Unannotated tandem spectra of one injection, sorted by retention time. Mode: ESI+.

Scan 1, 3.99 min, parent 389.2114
over 70%: 389.211. 10 to 30%: 331.205. up to 10%: 121.064; 137.059; 139.075; 179.066; 273.165; 317.187; 332.208; 387.223.

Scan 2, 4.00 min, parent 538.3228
over 70%: 133.085. 30 to 70%: 89.060; 102.067; 177.110; 337.103. 10 to 30%: 80.056; 124.081; 181.048; 325.119; 535.285.

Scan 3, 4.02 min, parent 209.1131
over 70%: 105.033. 30 to 70%: 149.058. 10 to 30%: 95.049. up to 10%: 77.040; 91.054; 99.045; 105.069; 106.041; 109.065; 133.100.

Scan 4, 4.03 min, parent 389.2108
over 70%: 389.211. 10 to 30%: 331.206. up to 10%: 105.034; 107.086; 119.084; 137.062; 149.062; 151.070; 332.208; 387.193.

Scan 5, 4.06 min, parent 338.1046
over 70%: 215.020; 336.182. 30 to 70%: 105.032; 107.087; 123.080; 153.091; 197.010; 205.042; 335.176; 338.105.

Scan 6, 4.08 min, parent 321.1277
over 70%: 321.128. 10 to 30%: 135.079; 249.144; 305.172; 319.143. up to 10%: 105.033; 121.062; 123.043; 141.089; 161.096.

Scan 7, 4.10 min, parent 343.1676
over 70%: 105.033; 163.074; 343.169. 10 to 30%: 285.164. up to 10%: 99.044; 106.037; 107.086; 164.077; 233.153; 301.124.

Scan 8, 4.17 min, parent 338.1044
over 70%: 336.186. 30 to 70%: 105.035; 105.071; 135.081; 147.081; 149.059; 151.073; 215.021; 335.183; 338.100.

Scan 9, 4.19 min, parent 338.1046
over 70%: 133.101; 149.057; 320.219; 336.181; 338.106. 30 to 70%: 107.086; 123.079; 153.089; 319.187; 335.180.

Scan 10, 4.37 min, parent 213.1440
over 70%: 105.033. 30 to 70%: 149.058. 10 to 30%: 95.048. up to 10%: 77.039; 95.086; 99.042; 106.037; 107.085; 135.116; 150.060.

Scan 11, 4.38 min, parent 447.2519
over 70%: 447.252. 10 to 30%: 389.246. up to 10%: 137.095; 213.110; 233.074; 234.081; 235.127; 331.203; 390.251; 445.220.

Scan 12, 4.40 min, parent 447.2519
over 70%: 447.251. 10 to 30%: 389.246. up to 10%: 213.110; 227.124; 233.075; 235.126; 245.135; 390.249; 445.219; 445.271.

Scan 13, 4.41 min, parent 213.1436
over 70%: 105.034. 30 to 70%: 149.058. 10 to 30%: 95.049. up to 10%: 77.039; 91.054; 93.070; 106.036; 107.083; 135.116; 150.062.

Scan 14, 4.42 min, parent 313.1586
over 70%: 149.058. 30 to 70%: 105.033. 10 to 30%: 313.158. up to 10%: 95.049; 123.079; 125.094; 145.100; 150.062; 255.155; 271.111.

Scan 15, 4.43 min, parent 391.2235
over 70%: 83.086; 125.095; 157.086; 175.095; 213.109; 217.141; 231.119. 30 to 70%: 111.080; 227.125; 373.218.

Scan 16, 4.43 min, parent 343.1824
over 70%: 105.033; 163.073. 10 to 30%: 95.085; 133.101; 147.116; 151.074; 163.108. up to 10%: 133.061; 135.079; 193.120.

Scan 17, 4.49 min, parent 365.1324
over 70%: 365.130. 30 to 70%: 215.019; 363.170; 363.216. 10 to 30%: 107.085; 125.096; 149.022; 149.060; 251.122; 307.187.

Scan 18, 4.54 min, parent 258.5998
over 70%: 105.033. 30 to 70%: 163.074; 197.010; 215.020. 10 to 30%: 178.999. up to 10%: 95.048; 106.036; 160.989; 164.077; 216.023.

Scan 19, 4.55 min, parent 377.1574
over 70%: 258.098. 30 to 70%: 215.020. 10 to 30%: 105.033; 197.010; 295.081; 313.092. up to 10%: 178.999; 191.056; 209.067; 259.100.

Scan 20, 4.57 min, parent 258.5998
over 70%: 105.033. 30 to 70%: 163.073; 197.010; 215.020. 10 to 30%: 106.036; 179.000. up to 10%: 95.049; 160.989; 216.023; 233.029.

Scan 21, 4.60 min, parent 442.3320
over 70%: 117.090; 175.131. 30 to 70%: 125.096; 197.076; 253.100; 261.106; 267.114. 10 to 30%: 211.091; 215.016; 245.135.

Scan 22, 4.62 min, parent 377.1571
over 70%: 258.098. 30 to 70%: 197.009; 215.019; 295.081. 10 to 30%: 105.033; 178.999; 197.081; 206.086; 209.066; 313.092.

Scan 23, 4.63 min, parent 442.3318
over 70%: 261.107. 30 to 70%: 105.031; 117.088; 125.094; 131.067; 163.075; 302.185; 387.230. 10 to 30%: 109.101; 215.023.

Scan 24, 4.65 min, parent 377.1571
over 70%: 215.019; 258.098. 30 to 70%: 197.010; 295.081. 10 to 30%: 105.033; 178.999; 191.057; 197.081; 209.065; 313.092.

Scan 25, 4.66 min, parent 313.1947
over 70%: 149.058; 313.195. 30 to 70%: 105.033. 10 to 30%: 85.028; 271.148. up to 10%: 81.070; 107.084; 135.114; 144.100; 150.061.

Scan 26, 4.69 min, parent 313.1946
over 70%: 313.195. 30 to 70%: 149.058. 10 to 30%: 105.033; 271.149. up to 10%: 85.029; 95.086; 107.084; 109.100; 147.115; 277.213.

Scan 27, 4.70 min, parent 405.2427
over 70%: 125.095. 30 to 70%: 97.101; 171.099; 189.110; 217.141; 227.125; 245.136; 387.232. 10 to 30%: 107.085; 153.089.

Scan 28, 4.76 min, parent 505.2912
over 70%: 505.292. 30 to 70%: 267.153. 10 to 30%: 261.105; 268.156; 447.287. up to 10%: 259.091; 262.111; 265.139; 448.288; 503.271.

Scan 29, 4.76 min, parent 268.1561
over 70%: 149.058; 268.158. 30 to 70%: 105.033; 173.093; 249.142. 10 to 30%: 93.070; 123.079; 149.092; 207.134; 215.018.

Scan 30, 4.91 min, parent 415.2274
over 70%: 415.224. 30 to 70%: 97.101; 125.094; 227.124. 10 to 30%: 83.086; 107.085; 171.100; 189.109; 357.219. up to 10%: 153.090.

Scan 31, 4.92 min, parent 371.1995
over 70%: 371.199. 10 to 30%: 313.194. up to 10%: 133.099; 147.116; 149.058; 161.093; 271.147; 314.196; 329.152; 330.157.

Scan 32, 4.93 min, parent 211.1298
over 70%: 105.033. 30 to 70%: 149.057. 10 to 30%: 95.048. up to 10%: 77.039; 79.055; 91.055; 93.068; 105.069; 106.035; 150.060.

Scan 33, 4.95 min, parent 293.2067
over 70%: 293.208. 30 to 70%: 151.110. 10 to 30%: 81.070; 95.049; 95.086; 109.100; 125.058; 133.099; 135.114; 145.100.

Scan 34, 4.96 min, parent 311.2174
over 70%: 149.058. 30 to 70%: 105.033. 10 to 30%: 93.069; 95.049; 109.101; 119.084; 139.111; 149.093; 165.089; 293.207.

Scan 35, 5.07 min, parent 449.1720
over 70%: 449.172. 10 to 30%: 333.091. up to 10%: 125.096; 139.109; 203.125; 227.125; 241.140; 245.137; 259.150; 447.232.

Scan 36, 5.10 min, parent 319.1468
over 70%: 319.147. 10 to 30%: 197.112. up to 10%: 91.054; 95.050; 97.063; 105.031; 107.084; 149.059; 150.060; 215.025.

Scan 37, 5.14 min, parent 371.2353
over 70%: 371.235. 10 to 30%: 329.189. up to 10%: 330.194.

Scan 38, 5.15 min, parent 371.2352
over 70%: 371.235. 10 to 30%: 329.189. up to 10%: 149.058; 330.191.

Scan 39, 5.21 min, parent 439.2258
over 70%: 439.223. 30 to 70%: 436.269; 437.269. 10 to 30%: 125.096; 133.100; 143.084; 149.057. up to 10%: 233.077; 245.072; 437.320.

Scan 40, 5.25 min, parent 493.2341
over 70%: 493.236. 30 to 70%: 249.106. 10 to 30%: 305.130; 491.290. up to 10%: 121.102; 125.092; 245.134; 250.111; 306.135; 490.291.

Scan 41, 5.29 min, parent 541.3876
over 70%: 117.090. 30 to 70%: 175.132. 10 to 30%: 99.079; 125.094; 133.100; 175.110; 261.104; 335.209; 539.209; 539.280.

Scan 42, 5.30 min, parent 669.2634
over 70%: 669.264. 30 to 70%: 609.244. 10 to 30%: 169.099; 227.140; 489.203; 549.224; 610.247. up to 10%: 337.099; 429.181; 550.228.

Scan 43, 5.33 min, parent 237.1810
over 70%: 105.033. 10 to 30%: 133.100; 163.074. up to 10%: 77.040; 81.070; 91.054; 95.049; 105.069; 127.110; 151.108.

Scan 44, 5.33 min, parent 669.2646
over 70%: 669.264. 30 to 70%: 609.243. 10 to 30%: 227.139; 489.203; 549.223; 550.225; 610.246. up to 10%: 169.100; 287.158; 429.184.

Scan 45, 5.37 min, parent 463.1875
over 70%: 463.187. 10 to 30%: 347.104. up to 10%: 121.101; 147.115; 149.057; 233.074; 243.082; 348.106; 461.246; 461.286.

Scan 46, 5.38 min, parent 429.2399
over 70%: 429.239. 10 to 30%: 105.067; 371.236. up to 10%: 121.063; 125.094; 133.102; 159.117; 163.071; 227.124; 372.239.

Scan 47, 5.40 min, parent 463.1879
over 70%: 463.187. 10 to 30%: 347.107. up to 10%: 125.096; 135.115; 227.124; 233.076; 243.079; 341.152; 461.247; 461.281.

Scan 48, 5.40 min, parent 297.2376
over 70%: 95.085. 30 to 70%: 81.070; 93.068; 105.068; 107.084; 121.099; 131.085; 215.019. 10 to 30%: 79.054; 133.099.

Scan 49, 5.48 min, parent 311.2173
over 70%: 149.058. 30 to 70%: 105.033. 10 to 30%: 91.054; 119.048; 121.100; 142.076. up to 10%: 93.069; 95.084; 131.084; 133.100.

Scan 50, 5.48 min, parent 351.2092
over 70%: 351.208. 30 to 70%: 349.191. 10 to 30%: 107.084; 335.183. up to 10%: 139.108; 145.097; 149.057; 161.130; 215.018; 247.079.

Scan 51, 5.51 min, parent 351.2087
over 70%: 351.209. 10 to 30%: 349.192. up to 10%: 107.084; 109.101; 135.116; 163.073; 197.010; 291.188; 333.197; 335.177.

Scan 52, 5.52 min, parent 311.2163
over 70%: 149.058. 30 to 70%: 105.033. 10 to 30%: 93.068; 95.084; 107.085; 109.100; 119.048; 119.083; 133.098. up to 10%: 147.115.

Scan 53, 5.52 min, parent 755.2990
over 70%: 755.299. 30 to 70%: 695.279. 10 to 30%: 253.155; 635.259; 696.284. up to 10%: 313.177; 515.218; 575.237; 636.262; 697.285.

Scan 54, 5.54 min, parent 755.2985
over 70%: 755.300. 30 to 70%: 695.278. 10 to 30%: 253.154; 635.259; 696.283. up to 10%: 195.115; 313.175; 455.198; 575.238; 636.263.

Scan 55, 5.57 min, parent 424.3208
over 70%: 157.120. 30 to 70%: 180.987; 387.227. 10 to 30%: 99.080; 109.100; 115.074; 119.084; 133.095; 147.113; 152.996.

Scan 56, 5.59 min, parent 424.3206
over 70%: 157.120; 387.231. 30 to 70%: 99.078; 105.032; 115.074. 10 to 30%: 93.068; 95.084; 149.095; 180.986; 421.236.

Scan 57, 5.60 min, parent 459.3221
over 70%: 459.322. 10 to 30%: 457.306. up to 10%: 121.100; 145.098; 147.112; 149.055; 233.071; 245.140; 280.256; 457.269.

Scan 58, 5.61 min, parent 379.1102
over 70%: 379.109. 30 to 70%: 120.079. 10 to 30%: 149.056; 377.221. up to 10%: 105.031; 105.069; 109.100; 147.116; 193.117; 215.121.

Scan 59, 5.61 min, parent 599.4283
over 70%: 117.089; 175.130. 30 to 70%: 365.131; 597.336. 10 to 30%: 99.080; 227.125; 233.171; 261.106; 359.141; 596.310.

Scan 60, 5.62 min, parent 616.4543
over 70%: 117.090. 30 to 70%: 131.069; 175.130; 477.983; 539.996; 613.298. 10 to 30%: 233.171; 337.097; 393.961; 558.008.

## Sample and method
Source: Homo sapiens
Mass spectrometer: maXis
Preparation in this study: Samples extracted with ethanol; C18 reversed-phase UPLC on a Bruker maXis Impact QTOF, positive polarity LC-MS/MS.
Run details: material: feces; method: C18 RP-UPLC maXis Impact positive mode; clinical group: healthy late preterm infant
